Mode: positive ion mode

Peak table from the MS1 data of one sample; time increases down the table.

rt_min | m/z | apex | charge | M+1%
16.05 | 311.225 | 4.1e0 | - | -
16.07 | 188.961 | 1.7e1 | - | -
16.07 | 616.478 | 1.4e1 | - | -
16.07 | 186.987 | 8.1e0 | - | -
16.07 | 284.913 | 6.1e0 | - | -
16.07 | 461.378 | 5.1e0 | - | -
16.07 | 554.422 | 4.1e0 | - | -
16.07 | 286.909 | 4.1e0 | - | -
16.09 | 468.392 | 2.6e1 | - | -
16.09 | 217.110 | 1.9e1 | - | -
16.09 | 199.179 | 1.0e1 | - | -
16.09 | 611.188 | 9.3e0 | - | -
16.09 | 423.333 | 9.1e0 | - | -
16.10 | 149.025 | 1.7e1 | - | -
16.10 | 394.352 | 1.2e1 | - | -
16.10 | 182.966 | 9.1e0 | - | -
16.10 | 115.963 | 7.1e0 | - | -
16.10 | 446.336 | 3.1e0 | - | -
16.12 | 101.014 | 9.1e0 | - | -
16.12 | 530.408 | 5.1e0 | - | -
16.14 | 271.277 | 1.9e1 | - | -
16.14 | 542.430 | 1.4e1 | - | -
16.14 | 438.387 | 1.4e1 | - | -
16.14 | 130.159 | 8.1e0 | - | -
16.14 | 111.521 | 7.3e0 | - | -
16.15 | 251.200 | 2.3e1 | - | -
16.15 | 392.287 | 1.0e1 | - | -
16.15 | 410.925 | 9.4e0 | - | -
16.15 | 483.818 | 5.1e0 | - | -
16.17 | 454.381 | 1.8e1 | - | -
16.17 | 190.962 | 1.3e1 | - | -
16.17 | 438.377 | 1.3e1 | - | -
16.19 | 171.154 | 1.4e1 | - | -
16.19 | 284.921 | 6.1e0 | - | -
16.20 | 243.887 | 2.6e1 | - | -
16.20 | 570.455 | 2.5e1 | - | -
16.20 | 672.529 | 9.1e0 | - | -
16.20 | 142.096 | 7.9e0 | - | -
16.22 | 371.105 | 1.5e1 | - | -
16.22 | 245.886 | 1.2e1 | - | -
